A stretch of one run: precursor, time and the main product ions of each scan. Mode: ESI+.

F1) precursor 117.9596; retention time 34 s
58.0653 : 100
59.0732 : 61
59.9305 : 4
72.9374 : 2
76.9333 : 8
94.9439 : 4

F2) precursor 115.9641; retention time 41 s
56.9650 : 100
57.9350 : 14
74.9378 : 25
84.9600 : 3
92.9485 : 12

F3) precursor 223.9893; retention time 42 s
68.9820 : 5
86.9925 : 7
98.9776 : 20
105.0033 : 2
116.9883 : 68
126.9728 : 9
134.9989 : 100
144.9833 : 49
153.0093 : 13
154.9676 : 10
162.9939 : 93
172.9783 : 42
182.9628 : 2
190.9684 : 3
190.9888 : 95
200.9731 : 13
218.9839 : 23

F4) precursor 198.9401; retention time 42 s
55.0544 : 3
56.9650 : 12
72.0445 : 3
74.0967 : 20
83.0859 : 2
84.9600 : 100
102.9707 : 14
120.9815 : 3
132.9667 : 3
160.9618 : 2

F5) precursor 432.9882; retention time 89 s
77.0390 : 8
105.0338 : 19
116.9668 : 23
133.0291 : 100
152.9668 : 9
163.0399 : 34
164.0433 : 14
164.9666 : 9
214.9835 : 28
235.9763 : 15
236.9797 : 11
238.9837 : 26
240.9980 : 9
242.9786 : 19
256.9944 : 18
266.9784 : 14
272.9900 : 17
276.9782 : 8
284.9895 : 9
287.0042 : 11
300.9848 : 15
315.0014 : 9

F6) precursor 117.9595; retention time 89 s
58.0653 : 100
59.0732 : 54
76.9333 : 4

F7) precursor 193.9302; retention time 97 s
58.0654 : 56
82.9336 : 15
107.0498 : 34
118.9549 : 9
135.0450 : 100
170.9156 : 16
188.9250 : 7

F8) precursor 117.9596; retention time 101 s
58.0650 : 100
59.0728 : 57
59.9301 : 3
76.9328 : 5
94.9434 : 2

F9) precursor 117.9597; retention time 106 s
58.0650 : 100
59.0728 : 56
59.9301 : 2
76.9328 : 5
94.9433 : 2

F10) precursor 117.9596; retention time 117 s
58.0649 : 100
59.0727 : 58
59.9300 : 2
76.9327 : 6
94.9433 : 3

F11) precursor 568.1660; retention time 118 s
167.0712 : 39
175.0392 : 13
177.0336 : 14
231.0422 : 5
235.0756 : 12
253.0867 : 6
263.0726 : 17
269.6980 : 5
280.0997 : 7
281.0836 : 19
309.0781 : 18
313.1093 : 25
323.0943 : 48
325.0968 : 11
326.0783 : 8
329.1031 : 5
340.1202 : 35
341.1043 : 100
358.1292 : 14
409.3156 : 7
446.3956 : 5
541.1940 : 5

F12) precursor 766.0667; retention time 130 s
88.9196 : 3
110.0666 : 4
114.0995 : 4
120.9340 : 4
147.0439 : 100
219.9820 : 7
230.2467 : 7
245.9975 : 13
251.0165 : 8
259.9776 : 15
272.9868 : 8
275.9694 : 10
285.9928 : 29
310.0859 : 6
320.2768 : 8
509.2420 : 7

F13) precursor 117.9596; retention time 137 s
58.0649 : 100
59.0727 : 59
59.9300 : 2
76.9327 : 5
94.9433 : 2

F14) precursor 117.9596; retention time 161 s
58.0649 : 100
59.0727 : 61
59.9300 : 2
76.9327 : 5
94.9433 : 2

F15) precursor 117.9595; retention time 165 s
58.0649 : 100
59.0728 : 61
76.9328 : 4
94.9433 : 2

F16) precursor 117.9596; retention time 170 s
58.0649 : 100
59.0728 : 58
59.9301 : 2
76.9327 : 4

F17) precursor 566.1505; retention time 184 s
133.1305 : 5
183.9789 : 5
236.0707 : 9
243.0659 : 13
253.0512 : 6
254.0813 : 19
255.0654 : 15
264.0665 : 12
265.0739 : 19
266.0823 : 9
282.0426 : 4
282.0770 : 100
283.0848 : 20
284.0923 : 23
310.0719 : 39
328.0818 : 31
382.9232 : 5

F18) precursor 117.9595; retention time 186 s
58.0650 : 100
59.0728 : 60
76.9329 : 3

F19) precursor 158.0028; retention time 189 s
53.9389 : 9
54.9467 : 3
55.0543 : 3
57.0697 : 5
60.9863 : 9
70.0650 : 6
70.9417 : 5
73.0284 : 4
74.9372 : 19
75.9351 : 13
78.9967 : 100
84.0443 : 3
88.9520 : 4
92.9477 : 7
93.9457 : 8
95.0851 : 5
97.0073 : 53
106.9917 : 15
116.0973 : 3
116.9668 : 3
129.9852 : 3
150.9525 : 3

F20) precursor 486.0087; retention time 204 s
84.0013 : 3
115.0447 : 4
118.0857 : 11
135.9914 : 4
145.0284 : 39
147.1171 : 4
177.0547 : 100
189.1271 : 7
280.1355 : 4
292.8495 : 4
299.2564 : 4
301.8527 : 4

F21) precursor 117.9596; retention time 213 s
58.0649 : 100
59.0728 : 59
76.9328 : 3

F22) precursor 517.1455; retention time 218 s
79.0830 : 5
127.8747 : 6
235.0767 : 6
237.0909 : 8
254.1182 : 30
269.1290 : 54
298.1068 : 16
315.1346 : 100
361.1414 : 16
371.9205 : 6
399.1532 : 6
425.1263 : 6

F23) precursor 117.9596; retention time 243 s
58.0649 : 100
59.0727 : 60
76.9327 : 3

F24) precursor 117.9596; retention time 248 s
58.0649 : 100
59.0727 : 59
76.9328 : 3

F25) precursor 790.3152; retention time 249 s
98.0828 : 3
110.0646 : 5
110.0717 : 28
136.0763 : 5
146.0610 : 19
207.1279 : 6
217.1108 : 10
235.1212 : 93
261.0876 : 12
336.1830 : 11
362.1637 : 100
362.2105 : 5
477.1955 : 8

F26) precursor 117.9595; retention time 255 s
58.0649 : 100
59.0728 : 61
76.9327 : 3

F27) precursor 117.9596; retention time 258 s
58.0649 : 100
59.0728 : 59
76.9328 : 3

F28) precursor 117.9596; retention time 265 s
58.0650 : 100
59.0728 : 60
76.9328 : 3

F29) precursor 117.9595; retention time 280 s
58.0649 : 100
59.0727 : 59
76.9327 : 3

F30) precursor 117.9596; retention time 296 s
58.0653 : 100
59.0732 : 62
76.9333 : 2

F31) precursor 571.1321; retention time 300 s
98.0568 : 3
107.9386 : 3
189.0912 : 4
219.1023 : 8
220.1055 : 6
245.0116 : 12
250.9836 : 4
258.9893 : 4
261.0065 : 6
263.0216 : 100
279.0168 : 8
281.0320 : 12
334.3603 : 3
376.1982 : 4
425.0739 : 6

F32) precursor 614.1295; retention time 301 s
111.0822 : 5
144.9585 : 8
149.9600 : 5
161.9609 : 8
175.9766 : 6
185.9609 : 8
187.0769 : 6
187.9766 : 12
189.0909 : 100
199.9768 : 12
213.9912 : 5
215.9707 : 14
223.9761 : 6
234.9899 : 8
250.1137 : 8
265.0173 : 6
287.9929 : 9
289.0022 : 11
302.0239 : 19
314.0451 : 6
338.0441 : 8
423.0732 : 6

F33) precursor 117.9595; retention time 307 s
58.0649 : 100
59.0728 : 61
76.9327 : 3

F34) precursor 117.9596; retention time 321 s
58.0650 : 100
59.0728 : 60
76.9328 : 2

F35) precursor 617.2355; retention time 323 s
110.0706 : 11
136.0501 : 3
136.0751 : 9
164.0451 : 3
198.1018 : 7
253.0968 : 30
270.1119 : 2
281.0919 : 100
299.1138 : 8
345.1187 : 2
407.1716 : 3

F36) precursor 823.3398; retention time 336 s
122.0961 : 4
138.0909 : 5
140.1067 : 5
216.1379 : 6
287.1018 : 6
299.1027 : 14
402.1792 : 2
410.1700 : 3
418.1751 : 8
422.1691 : 6
433.1755 : 3
442.1964 : 5
444.1558 : 5
446.1711 : 4
450.2004 : 7
464.1788 : 8
476.1812 : 26
478.1970 : 4
494.1915 : 100
496.2068 : 16

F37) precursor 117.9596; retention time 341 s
58.0649 : 100
59.0727 : 63
76.9327 : 2

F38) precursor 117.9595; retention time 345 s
58.0649 : 100
59.0728 : 60
76.9327 : 2

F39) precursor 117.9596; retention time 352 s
58.0649 : 100
59.0727 : 61

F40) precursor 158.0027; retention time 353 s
53.9393 : 5
55.0463 : 3
57.0701 : 5
58.0652 : 4
60.9867 : 14
67.0546 : 4
70.0652 : 6
70.9422 : 4
72.0809 : 4
73.0285 : 4
74.9378 : 29
75.9356 : 19
78.9973 : 100
92.9485 : 11
93.9462 : 8
97.0080 : 55
98.0972 : 5
106.9923 : 21
120.9096 : 3
125.0032 : 4

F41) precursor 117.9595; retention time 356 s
58.0649 : 100
59.0728 : 60
76.9328 : 2

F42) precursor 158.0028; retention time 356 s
53.9389 : 5
57.9346 : 8
58.0649 : 3
60.9863 : 13
70.0650 : 5
72.0805 : 4
73.0282 : 4
74.9372 : 32
75.0867 : 3
75.9351 : 21
78.9967 : 100
81.0693 : 3
92.9476 : 15
93.9457 : 17
97.0073 : 60
98.0964 : 3
106.9915 : 21
115.9634 : 4
125.0022 : 5

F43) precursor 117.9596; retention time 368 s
58.0649 : 100
59.0728 : 61

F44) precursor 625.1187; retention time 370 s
103.0540 : 7
131.0490 : 100
173.0601 : 5
201.0180 : 4
215.0343 : 13
241.0111 : 4
243.0292 : 27
255.0294 : 10
261.0403 : 6
269.0078 : 4
273.0393 : 4
283.0246 : 21
287.0220 : 3
301.0350 : 11
311.0193 : 49
329.0299 : 13
345.0747 : 4
359.0921 : 7
373.0730 : 6
387.0869 : 17
415.0826 : 9
433.0889 : 3

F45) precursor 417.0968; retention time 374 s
103.0541 : 4
131.0491 : 100
167.0706 : 8
199.0392 : 16
203.0342 : 26
213.0515 : 4
227.0340 : 5
241.0517 : 4
248.0437 : 3
249.0556 : 4
271.0249 : 9
276.0676 : 5
289.0343 : 6
363.1196 : 3

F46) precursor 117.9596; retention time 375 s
58.0653 : 100
59.0732 : 62
76.9333 : 2

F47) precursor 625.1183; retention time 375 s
103.0539 : 6
131.0490 : 100
173.0600 : 6
201.0181 : 2
215.0340 : 20
241.0139 : 3
243.0294 : 14
255.0278 : 4
261.0395 : 5
269.0089 : 4
283.0243 : 11
287.0197 : 4
301.0342 : 4
311.0194 : 37
329.0288 : 11
345.0750 : 4
359.0906 : 5
373.0721 : 5
387.0870 : 9
415.0829 : 4

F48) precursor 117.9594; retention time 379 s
58.0649 : 100
59.0727 : 63

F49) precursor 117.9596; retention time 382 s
58.0649 : 100
59.0727 : 62
76.9327 : 2

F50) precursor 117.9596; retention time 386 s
58.0649 : 100
59.0727 : 59

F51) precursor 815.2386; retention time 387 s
113.0218 : 3
147.0451 : 8
175.0404 : 34
207.0666 : 100
207.0875 : 3
313.0726 : 7
343.0837 : 81
343.1235 : 6
367.0858 : 5
367.1329 : 4
489.1426 : 33
646.9052 : 4
692.9371 : 4

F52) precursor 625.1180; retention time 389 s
103.0539 : 9
131.0489 : 100
173.0598 : 6
215.0341 : 30
241.0135 : 4
243.0290 : 11
255.0297 : 3
261.0401 : 4
269.0097 : 3
283.0249 : 8
285.0394 : 4
301.0337 : 3
311.0192 : 36
329.0288 : 8
373.0697 : 5
387.0858 : 2
415.0835 : 3

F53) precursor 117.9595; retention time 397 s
58.0649 : 100
59.0727 : 63
76.9327 : 2

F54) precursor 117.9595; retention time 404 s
58.0653 : 100
59.0731 : 64

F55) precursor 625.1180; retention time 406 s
103.0539 : 5
131.0490 : 100
173.0600 : 4
201.0182 : 4
215.0346 : 9
233.8531 : 4
243.0294 : 14
255.0299 : 11
269.0092 : 8
283.0246 : 16
301.0347 : 7
311.0196 : 45
317.0809 : 3
329.0298 : 17
331.0970 : 3
345.0755 : 4
359.0918 : 7
373.0722 : 7
387.0865 : 16
397.0751 : 3
415.0820 : 15
433.0944 : 4

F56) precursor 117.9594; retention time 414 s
58.0649 : 100
59.0727 : 64
59.9300 : 2
76.9327 : 4

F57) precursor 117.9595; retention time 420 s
58.0649 : 100
59.0727 : 63

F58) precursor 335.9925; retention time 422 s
139.0855 : 3
177.0550 : 4
190.0650 : 4
203.0343 : 26
225.9570 : 19
233.9967 : 7
243.9670 : 100
248.9842 : 8
252.0084 : 4
261.9774 : 4
263.0022 : 4
266.9911 : 4
276.9788 : 5
280.0027 : 5
292.9769 : 7

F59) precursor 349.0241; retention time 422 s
162.0673 : 6
203.0339 : 100
216.9928 : 6
232.9899 : 10
233.9977 : 19
244.9903 : 27
245.9987 : 12
248.9849 : 19
251.0000 : 6
252.9426 : 10
261.9926 : 29
262.9697 : 8
263.0005 : 56
264.0049 : 7
264.9798 : 13
269.9467 : 15
280.0031 : 8
281.0109 : 11
286.0179 : 11
288.9839 : 6
292.9752 : 78
310.9870 : 19

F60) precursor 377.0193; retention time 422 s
190.0621 : 4
203.0335 : 22
207.9455 : 4
225.9558 : 100
233.9972 : 7
243.9663 : 72
245.9971 : 7
248.9831 : 7
252.9430 : 3
253.9506 : 6
261.9920 : 14
262.9999 : 11
264.0074 : 4
271.9612 : 11
276.9793 : 20
279.9300 : 12
280.0031 : 5
292.9744 : 11
294.9898 : 4
297.9405 : 16
310.9854 : 3
320.9680 : 4

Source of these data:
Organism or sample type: Piper
Acquired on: Orbitrap ID-X
Preparation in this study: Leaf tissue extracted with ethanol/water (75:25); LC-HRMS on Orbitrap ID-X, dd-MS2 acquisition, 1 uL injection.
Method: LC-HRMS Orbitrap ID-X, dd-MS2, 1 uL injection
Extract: ethanol/water 75:25
Material: leaf
Study: Piper Plants LC-HRMS Screening
Repository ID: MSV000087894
